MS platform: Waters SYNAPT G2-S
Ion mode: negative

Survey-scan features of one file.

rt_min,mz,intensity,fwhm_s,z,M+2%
8.31,411.238,4.2e2,31,-,-
8.31,260.916,4.1e2,84,-,-
8.31,295.137,3.5e2,28,-,-
8.31,293.211,2.4e2,31,-,-
8.31,546.833,2.3e2,56,-,-
8.31,532.864,1.9e2,48,-,-
8.31,196.900,1.8e2,28,-,-
8.39,529.303,6.7e2,25,-,-
8.39,150.915,5.0e2,71,-,-
8.39,354.830,1.8e2,44,-,-
8.39,333.135,1.8e2,61,-,-
8.45,410.861,3.5e2,36,-,-
8.45,277.144,3.4e2,51,-,-
8.45,425.255,2.8e2,40,-,-
8.53,489.276,6.5e2,36,1,-
8.53,328.903,5.9e2,112,-,-
8.53,113.988,1.8e2,40,-,-
8.59,295.228,1.3e3,20,-,-
8.59,251.132,1.1e3,15,-,-
8.59,269.212,6.3e2,33,-,-
8.59,187.942,3.4e2,112,-,-
8.59,341.197,2.3e2,31,-,-
8.59,135.972,1.8e2,64,-,-
8.59,421.222,1.6e2,28,-,-
8.59,157.930,1.2e2,20,-,-
8.64,283.111,3.2e2,15,-,-
8.72,473.281,1.1e3,36,1,-
8.72,313.237,8.4e2,31,-,-
8.72,266.150,5.4e2,89,-,-
8.72,367.215,3.5e2,15,-,-
8.72,464.876,2.6e2,79,-,-
8.78,371.243,1.4e3,12,-,-
8.78,297.242,1.1e3,16,1,-
8.78,343.248,7.0e2,21,-,-
8.78,330.879,1.5e2,56,-,-
8.86,846.714,1.7e2,25,-,-
8.86,343.875,1.3e2,20,-,-
8.92,412.864,2.0e2,69,-,-
8.99,192.929,6.7e2,97,-,-
8.99,330.898,3.1e2,79,-,-
9.05,264.159,1.4e3,12,-,-
9.05,398.868,2.0e2,35,-,-
9.11,396.890,7.5e2,64,-,-
9.11,146.938,5.2e2,137,-,-
9.11,148.899,1.8e2,28,-,-
9.19,410.856,5.9e2,35,-,-
9.19,542.821,1.5e2,23,-,-
9.25,398.885,2.9e2,104,-,-
9.25,562.802,2.7e2,23,-,-
9.25,194.924,2.4e2,109,-,-
9.33,407.186,1.1e3,48,-,-
9.33,778.733,4.4e2,25,-,-
9.33,353.199,3.9e2,56,-,-
9.33,183.013,3.6e2,104,-,-
9.33,196.903,3.4e2,64,-,-
9.33,312.170,3.1e2,56,-,-
9.33,275.025,2.6e2,36,-,-
9.33,184.876,2.3e2,41,-,-
9.38,190.928,7.2e2,140,-,-
9.38,311.202,6.1e2,45,-,-
9.38,177.903,5.7e2,37,-,-
9.38,475.173,3.4e2,23,-,-
9.38,782.734,3.3e2,33,-,-
9.38,279.163,3.0e2,72,-,-
9.38,172.957,2.9e2,61,-,-
9.38,392.879,2.4e2,20,-,-
9.38,594.762,1.9e2,28,-,-
9.46,187.007,1.2e3,96,-,-
9.46,114.934,1.2e3,68,-,-
9.46,394.889,8.3e2,65,-,-
9.46,766.770,5.2e2,37,-,-
9.46,176.895,5.1e2,40,-,-
9.46,309.173,4.8e2,112,-,-
9.46,250.840,3.5e2,28,-,-
9.46,844.700,3.0e2,28,-,-
9.46,196.869,2.4e2,52,-,-
9.46,430.804,2.1e2,41,-,-
9.46,732.812,1.9e2,37,-,-
9.52,377.270,1.0e3,37,-,-
9.52,410.860,9.2e2,65,-,-
9.52,588.895,9.2e2,125,-,-
9.52,426.833,8.0e2,65,-,-
9.52,478.846,5.9e2,65,-,-
9.52,546.834,5.8e2,32,-,-
9.52,698.781,5.5e2,44,-,-
9.52,294.830,4.9e2,37,-,-
9.52,195.906,4.1e2,113,-,-
9.52,184.916,3.8e2,73,-,-
9.52,646.855,3.5e2,73,-,-
9.52,798.723,3.4e2,25,-,-
9.52,752.799,2.6e2,48,-,-
9.52,427.180,2.3e2,15,-,-
9.52,479.117,2.2e2,20,-,-
9.58,206.898,1.3e3,68,-,-
9.58,118.927,1.0e3,65,-,-
9.58,358.846,9.4e2,65,-,-
9.58,256.846,9.3e2,41,1,-
9.58,239.836,6.5e2,65,-,-
9.58,272.888,6.0e2,32,-,-
9.58,562.807,5.6e2,61,-,-
9.58,720.785,4.3e2,28,-,-
9.58,840.699,3.9e2,32,-,-
9.58,614.822,3.7e2,41,-,-
9.58,180.900,3.7e2,20,-,-
9.58,165.041,3.5e2,69,-,-
9.58,408.190,3.5e2,33,-,-
9.58,578.867,3.4e2,41,-,-
9.58,217.854,3.2e2,35,-,-
9.58,688.750,3.2e2,53,-,-
9.58,710.741,3.0e2,48,-,-
9.58,724.868,2.9e2,124,-,-
9.58,682.807,2.9e2,73,-,-
9.58,138.020,2.9e2,37,-,-
9.58,191.057,2.7e2,40,-,-
9.58,348.819,2.7e2,65,-,-
9.58,421.227,1.8e2,40,-,-
9.58,214.860,1.6e2,28,-,-
9.66,216.854,1.2e3,37,-,-
9.66,178.051,1.2e3,253,1,-
9.66,326.902,9.2e2,63,-,-
9.66,374.906,7.8e2,140,-,-
9.66,377.273,6.9e2,56,-,-
9.66,714.753,6.0e2,88,-,-
9.66,258.915,5.8e2,73,-,-
9.66,199.851,5.1e2,45,-,-
9.66,104.954,5.1e2,61,-,-
9.66,378.273,4.8e2,20,-,-
9.66,332.844,4.6e2,48,-,-
9.66,307.158,3.8e2,21,-,-
9.66,300.811,3.2e2,76,-,-
9.66,756.738,3.1e2,48,-,-
9.66,774.718,3.0e2,45,-,-
9.66,818.782,2.5e2,25,-,-
9.66,636.736,2.2e2,45,-,-
9.66,794.691,2.2e2,32,-,-
9.66,780.728,2.0e2,25,-,-
9.72,222.841,1.1e3,65,-,-
9.72,568.831,9.1e2,21,-,-
9.72,494.820,8.3e2,72,1,-
9.72,290.858,7.0e2,72,-,-
9.72,834.755,6.4e2,32,-,-
9.72,100.926,5.5e2,68,-,-
9.72,746.709,4.0e2,33,-,-
9.72,510.786,4.0e2,40,-,-
9.72,662.746,3.8e2,73,-,-
9.72,376.903,3.8e2,145,-,-
9.72,338.761,3.8e2,32,-,-
9.72,341.209,3.7e2,48,-,-
9.72,528.852,3.3e2,113,-,-
9.72,710.752,3.2e2,60,-,-
9.72,848.727,3.0e2,53,-,-
9.72,384.767,2.5e2,28,-,-
9.72,772.711,2.2e2,68,-,-
9.72,732.724,2.1e2,32,-,-
9.72,748.784,1.9e2,40,-,-
9.80,102.957,1.5e3,164,-,-
9.80,630.796,5.5e2,44,-,-
9.80,510.881,5.1e2,40,-,-
9.80,433.189,5.0e2,101,-,-
9.80,272.882,4.8e2,56,-,-
9.80,690.828,4.5e2,60,-,-
9.80,101.942,3.9e2,56,-,-
9.80,808.669,3.5e2,52,-,-
9.80,774.785,3.3e2,76,-,-
9.80,740.766,3.3e2,24,-,-
9.80,322.797,3.2e2,49,-,-
9.80,800.716,3.2e2,45,-,-
9.80,474.837,3.2e2,35,-,-
9.80,788.684,3.2e2,32,-,-
9.80,762.678,2.9e2,23,-,-
9.80,778.662,2.9e2,24,-,-
9.80,784.743,2.7e2,48,-,-
9.80,612.813,2.6e2,20,-,-
9.80,716.755,2.5e2,25,-,-
9.80,462.877,2.4e2,85,-,-
9.80,537.885,2.0e2,25,-,-
9.80,250.965,2.0e2,36,-,-
9.86,306.823,1.4e3,52,-,-
9.86,374.813,7.4e2,36,-,-
9.86,798.712,6.8e2,48,-,-
9.86,578.780,5.2e2,60,-,-
9.86,782.746,5.0e2,65,-,-
9.86,442.805,4.7e2,76,-,-
9.86,832.750,3.3e2,56,-,-
9.86,236.841,2.7e2,32,-,-
9.86,832.672,2.4e2,40,-,-
9.86,798.801,2.3e2,69,-,-
9.86,202.882,1.7e2,92,-,-
9.94,157.012,7.9e2,15,-,-
9.94,814.688,5.9e2,48,-,-
9.94,824.806,5.6e2,53,-,-
9.94,510.794,5.3e2,48,-,-
9.94,280.898,5.3e2,129,-,-
9.94,594.748,5.0e2,43,-,-
9.94,400.831,3.6e2,61,-,-
9.94,486.872,3.4e2,28,-,-
9.94,198.865,3.3e2,91,-,-
9.94,605.873,3.1e2,40,-,-
9.94,470.894,2.8e2,45,-,-
9.94,790.770,2.7e2,68,-,-
